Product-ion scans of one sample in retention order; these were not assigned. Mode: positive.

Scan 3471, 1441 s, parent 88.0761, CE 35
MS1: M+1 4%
50.1664: 9 | 50.3808: 9 | 55.4106: 8 |
59.3384: 9 | 61.9617: 10 | 66.7063: 9 |
67.5285: 10 | 72.0814: 100 | 76.1104: 10 |
78.6383: 9 | 80.3016: 9

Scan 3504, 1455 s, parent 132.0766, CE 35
51.0796: 20 | 63.0019: 23 | 86.0605: 31 |
86.0971: 49 | 90.0556: 70 | 91.0689: 24 |
109.0157: 24 | 132.0774: 100

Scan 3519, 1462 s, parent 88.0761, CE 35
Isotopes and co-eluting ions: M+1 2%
53.7475: 14 | 53.8770: 14 | 54.2567: 13 |
60.5611: 15 | 60.9582: 14 | 69.4818: 17 |
72.0814: 100 | 79.1975: 18

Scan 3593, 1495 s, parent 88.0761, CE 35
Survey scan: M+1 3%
54.0438: 23 | 57.6722: 17 | 62.3768: 16 |
69.4681: 21 | 72.0814: 100 | 72.4582: 20 |
72.9960: 17

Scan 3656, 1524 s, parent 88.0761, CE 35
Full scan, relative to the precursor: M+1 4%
50.1120: 16 | 63.2119: 18 | 65.9173: 20 |
70.0657: 21 | 72.0815: 100

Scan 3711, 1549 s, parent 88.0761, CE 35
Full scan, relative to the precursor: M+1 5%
65.3275: 13 | 69.6829: 12 | 71.4622: 11 |
72.0814: 100 | 78.1395: 13

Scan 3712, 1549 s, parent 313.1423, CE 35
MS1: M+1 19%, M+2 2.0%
91.0547: 100 | 149.0233: 43 | 193.1336: 8

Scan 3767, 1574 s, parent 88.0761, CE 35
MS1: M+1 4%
54.5887: 10 | 63.4359: 11 | 69.0499: 13 |
71.1287: 11 | 72.0814: 100 | 72.4477: 13

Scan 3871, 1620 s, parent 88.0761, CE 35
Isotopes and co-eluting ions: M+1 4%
53.5345: 11 | 57.6081: 11 | 69.3721: 12 |
72.0814: 100 | 78.7825: 12

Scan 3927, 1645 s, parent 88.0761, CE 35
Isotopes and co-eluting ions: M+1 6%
56.0625: 9 | 68.3465: 10 | 72.0814: 100 |
86.3727: 11

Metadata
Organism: Mus musculus
MS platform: Thermo Q Exactive Orbitrap
Run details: time: embryonic day 15; treatment: 13C-glucose infusion of dam for 3 hours; genotype: wild type dam; health: normal pregnancy (euglycemic); material: fetal brain
Data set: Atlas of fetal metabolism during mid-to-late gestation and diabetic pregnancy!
